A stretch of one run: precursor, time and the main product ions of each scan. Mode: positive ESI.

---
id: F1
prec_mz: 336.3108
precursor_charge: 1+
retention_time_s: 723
peak_mz: [151.145, 89.029, 319.099, 254.181, 150.046, 273.249, 277.760, 201.239, 71.058, 133.019]
y: [100.0, 27.4, 6.9, 6.1, 5.1, 4.1, 3.7, 3.2, 3.2, 3.2]

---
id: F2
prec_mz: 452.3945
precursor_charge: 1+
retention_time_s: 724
peak_mz: [239.100, 227.168, 89.083, 317.272, 452.398, 133.066, 110.981, 416.009, 145.091, 434.344, 221.029, 71.078, 435.200, 339.359]
y: [100.0, 20.9, 17.4, 15.1, 11.8, 11.8, 10.6, 9.8, 9.7, 8.5, 7.8, 7.5, 7.4, 6.5]

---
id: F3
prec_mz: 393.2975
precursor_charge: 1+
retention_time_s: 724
peak_mz: [195.118, 133.051, 377.167, 88.994, 176.984, 138.985, 131.136, 227.031, 279.727, 85.092, 350.036]
y: [100.0, 47.2, 21.9, 20.8, 8.9, 7.0, 6.5, 5.3, 4.5, 4.4, 3.5]

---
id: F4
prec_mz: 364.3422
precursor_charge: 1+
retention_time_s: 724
peak_mz: [178.959, 151.128, 72.965, 347.325, 161.063, 271.146, 89.023, 158.805, 105.004, 95.044, 159.119, 133.118, 102.934]
y: [100.0, 99.4, 71.7, 69.9, 43.5, 33.6, 30.4, 25.7, 12.8, 12.1, 12.0, 8.8, 8.5]

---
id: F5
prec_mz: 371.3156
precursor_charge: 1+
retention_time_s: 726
peak_mz: [129.065, 111.072, 147.079, 101.078, 71.016, 268.226, 83.016, 244.825, 307.069]
y: [100.0, 48.0, 32.2, 16.5, 11.5, 9.9, 3.7, 3.5, 2.9]

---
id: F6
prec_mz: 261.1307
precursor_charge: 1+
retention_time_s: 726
peak_mz: [113.947, 141.844, 185.899, 191.214, 120.066, 154.872, 174.143, 124.832, 131.904, 142.858]
y: [100.0, 85.9, 57.7, 51.5, 44.6, 35.8, 29.5, 24.6, 24.4, 24.1]

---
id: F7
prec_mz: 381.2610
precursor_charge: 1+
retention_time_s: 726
peak_mz: [151.020, 245.011, 195.175, 196.091, 321.278, 317.334]
y: [100.0, 83.8, 77.7, 57.7, 31.5, 31.3]

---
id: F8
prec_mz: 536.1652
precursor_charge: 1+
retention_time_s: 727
peak_mz: [281.051, 503.107, 519.138, 536.164, 299.062, 415.036, 359.028, 239.095, 147.111, 167.055, 297.082, 147.103, 223.064, 147.097]
y: [100.0, 99.7, 66.9, 49.5, 44.7, 35.1, 12.6, 9.1, 8.3, 7.1, 7.0, 6.0, 4.9, 4.2]

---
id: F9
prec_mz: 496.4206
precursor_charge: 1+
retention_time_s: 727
peak_mz: [283.174, 496.416, 133.027, 89.073, 360.768, 479.478, 219.014, 375.408, 478.748, 177.096, 321.949, 222.871, 257.141, 199.051]
y: [100.0, 37.9, 17.4, 15.9, 15.8, 12.1, 8.6, 8.2, 7.4, 6.3, 6.1, 5.1, 5.1, 4.9]

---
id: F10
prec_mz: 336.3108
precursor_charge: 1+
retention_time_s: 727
peak_mz: [151.012, 88.967, 319.279, 137.078, 70.928, 133.052, 319.749, 164.885]
y: [100.0, 41.4, 20.1, 14.2, 11.0, 7.4, 5.0, 3.4]

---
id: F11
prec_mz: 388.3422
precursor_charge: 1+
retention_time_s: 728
peak_mz: [129.023, 147.019, 89.054, 111.024, 133.127, 259.274, 371.137, 177.059, 71.011, 209.213, 340.988, 221.079, 252.946, 101.086]
y: [100.0, 70.9, 47.9, 44.2, 26.3, 25.9, 17.4, 15.2, 14.9, 12.2, 11.4, 10.7, 10.1, 9.7]

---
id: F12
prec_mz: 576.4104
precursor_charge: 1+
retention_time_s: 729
peak_mz: [559.546, 559.191, 89.078, 304.830, 133.004, 233.261, 447.179, 277.174, 321.324, 255.089, 86.988, 297.166, 121.013, 331.406]
y: [100.0, 84.2, 73.1, 61.2, 52.0, 50.7, 37.1, 33.3, 27.8, 27.3, 17.0, 15.2, 14.2, 14.0]

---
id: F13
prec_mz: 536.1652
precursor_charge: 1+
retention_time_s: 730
peak_mz: [281.051, 299.062, 167.055, 149.045, 344.976, 415.037, 359.029, 239.095, 91.057, 223.064, 299.043, 221.084, 225.043, 341.018]
y: [100.0, 61.1, 59.0, 36.1, 34.7, 31.8, 28.1, 19.3, 16.2, 12.4, 7.8, 6.8, 6.7, 5.6]

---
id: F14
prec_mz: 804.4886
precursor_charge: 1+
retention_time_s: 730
peak_mz: [787.458, 683.315, 736.674, 668.745, 373.297, 760.487, 600.808, 655.368, 758.638, 601.115, 683.660, 380.966, 431.028, 699.600]
y: [100.0, 23.6, 17.8, 12.8, 9.6, 7.8, 7.3, 7.1, 6.6, 5.6, 5.6, 5.1, 4.9, 4.3]

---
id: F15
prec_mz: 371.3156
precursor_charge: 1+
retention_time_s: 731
peak_mz: [128.938, 147.007, 111.095, 71.022, 146.118, 355.046, 89.052, 287.076, 216.859, 228.011, 282.316, 99.079, 285.281, 354.204]
y: [100.0, 67.4, 65.6, 8.7, 6.1, 5.2, 5.1, 4.4, 3.8, 3.6, 3.5, 3.0, 2.8, 2.7]

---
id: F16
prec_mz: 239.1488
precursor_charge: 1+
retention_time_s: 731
peak_mz: [89.042, 132.974, 151.159, 171.038, 163.080, 68.981, 143.036, 87.043]
y: [100.0, 26.8, 10.4, 8.0, 6.6, 4.0, 3.8, 3.5]

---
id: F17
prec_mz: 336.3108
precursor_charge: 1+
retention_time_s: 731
peak_mz: [151.081, 132.999, 220.072, 96.980, 318.137]
y: [100.0, 28.8, 6.6, 6.2, 6.1]

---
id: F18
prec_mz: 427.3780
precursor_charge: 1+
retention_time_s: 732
peak_mz: [203.089, 269.152, 101.069, 139.052, 129.142, 84.964, 359.289, 96.954, 185.151, 110.968, 146.863, 312.811, 133.000, 325.116]
y: [100.0, 30.3, 18.6, 16.7, 15.7, 15.6, 14.3, 12.4, 11.2, 9.9, 9.5, 8.0, 7.0, 6.4]

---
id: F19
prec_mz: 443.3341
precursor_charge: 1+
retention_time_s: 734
peak_mz: [315.117, 427.256, 269.288, 71.071, 268.960, 203.102, 428.203, 148.953, 409.470, 158.840, 226.788, 85.031, 110.971, 217.011]
y: [100.0, 78.6, 38.4, 17.0, 16.6, 14.0, 9.0, 7.8, 7.2, 6.9, 6.6, 6.2, 6.1, 5.1]

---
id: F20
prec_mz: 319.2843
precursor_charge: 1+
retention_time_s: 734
peak_mz: [150.936, 88.984, 242.238, 277.265, 257.205]
y: [100.0, 31.3, 15.3, 14.6, 12.1]

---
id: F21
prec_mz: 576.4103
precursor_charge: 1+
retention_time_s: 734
peak_mz: [133.101, 304.875, 135.124, 403.436, 88.974, 559.428, 247.905, 352.004, 221.249, 218.911, 447.118, 371.071, 283.158, 474.073]
y: [100.0, 62.3, 43.2, 37.9, 34.6, 34.0, 28.1, 26.2, 25.8, 23.2, 21.9, 18.9, 18.8, 17.0]

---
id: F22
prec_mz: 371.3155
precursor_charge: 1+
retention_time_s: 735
peak_mz: [129.013, 111.085, 146.992, 101.129, 371.316, 354.960, 71.052, 285.288, 83.033, 259.036, 268.175, 350.687, 355.906, 98.877]
y: [100.0, 61.5, 55.7, 23.1, 16.7, 15.7, 11.5, 11.1, 5.2, 5.0, 4.4, 4.4, 4.0, 3.9]

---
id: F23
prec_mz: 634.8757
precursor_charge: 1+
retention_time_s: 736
peak_mz: [226.992, 362.881, 158.943, 430.742, 294.900, 617.421, 373.326, 585.293]
y: [100.0, 27.5, 27.4, 15.2, 10.6, 3.7, 2.4, 2.1]

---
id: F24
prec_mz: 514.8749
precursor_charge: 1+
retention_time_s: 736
peak_mz: [242.863, 174.862, 226.837, 468.943, 256.053, 107.081, 178.038, 434.283, 310.843, 340.852, 482.210, 447.070, 497.252, 372.709]
y: [100.0, 65.0, 24.3, 19.2, 18.1, 13.9, 13.1, 11.1, 11.0, 9.8, 9.6, 8.7, 8.4, 8.0]

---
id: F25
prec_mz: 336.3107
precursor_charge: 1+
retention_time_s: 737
peak_mz: [150.985, 89.079, 319.295, 106.992, 120.962, 133.126, 165.043, 245.144, 171.188, 111.058]
y: [100.0, 30.2, 22.8, 14.1, 13.4, 11.1, 8.3, 7.7, 5.4, 4.8]

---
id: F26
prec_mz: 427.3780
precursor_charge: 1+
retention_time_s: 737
peak_mz: [185.151, 203.101, 111.042, 269.311, 129.144, 138.847, 101.140, 150.140, 266.092, 319.683, 96.910, 289.231, 386.356, 306.791]
y: [100.0, 65.6, 35.0, 31.7, 27.9, 26.7, 22.0, 21.4, 19.9, 19.6, 17.8, 16.8, 15.8, 14.8]

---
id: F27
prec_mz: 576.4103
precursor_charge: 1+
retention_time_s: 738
peak_mz: [559.432, 277.299, 233.143, 133.049, 177.086, 209.083, 89.005, 372.925, 266.151, 444.841, 245.169, 275.296, 164.964, 417.211]
y: [100.0, 63.4, 39.3, 26.6, 25.9, 25.3, 17.3, 14.6, 14.6, 13.4, 12.1, 10.6, 10.2, 9.8]

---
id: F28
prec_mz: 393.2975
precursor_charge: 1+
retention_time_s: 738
peak_mz: [195.151, 88.990, 377.347, 133.119, 349.077, 87.105, 297.251, 177.029, 85.095, 182.964, 315.881, 91.028, 190.826]
y: [100.0, 34.3, 21.1, 20.3, 11.7, 10.9, 9.3, 8.7, 8.2, 7.0, 5.9, 5.3, 4.6]

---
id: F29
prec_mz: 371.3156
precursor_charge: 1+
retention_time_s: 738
peak_mz: [129.074, 147.027, 110.967, 101.062, 259.248, 71.087, 284.848, 268.109, 285.202, 326.240, 146.146, 132.877, 355.040, 240.980]
y: [100.0, 60.2, 45.7, 23.0, 10.1, 9.0, 7.5, 5.4, 3.6, 3.4, 3.2, 3.1, 2.8, 2.8]

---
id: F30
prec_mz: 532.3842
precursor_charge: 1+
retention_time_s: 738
peak_mz: [515.384, 277.132, 89.096, 176.945, 303.155, 164.995, 403.293, 259.151, 208.968, 275.163, 167.191, 181.221, 121.104, 490.848]
y: [100.0, 25.4, 18.3, 18.2, 14.8, 14.7, 14.7, 10.5, 7.5, 6.2, 5.9, 5.5, 5.1, 5.1]

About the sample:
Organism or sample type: Komagataella phaffii
Acquired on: Orbitrap ID-X
Method: reverse phase, positive mode, MSn (MS3) on Orbitrap ID-X
Material: yeast cells
Title: Komagataella phaffii lipids RP IDX
Accession: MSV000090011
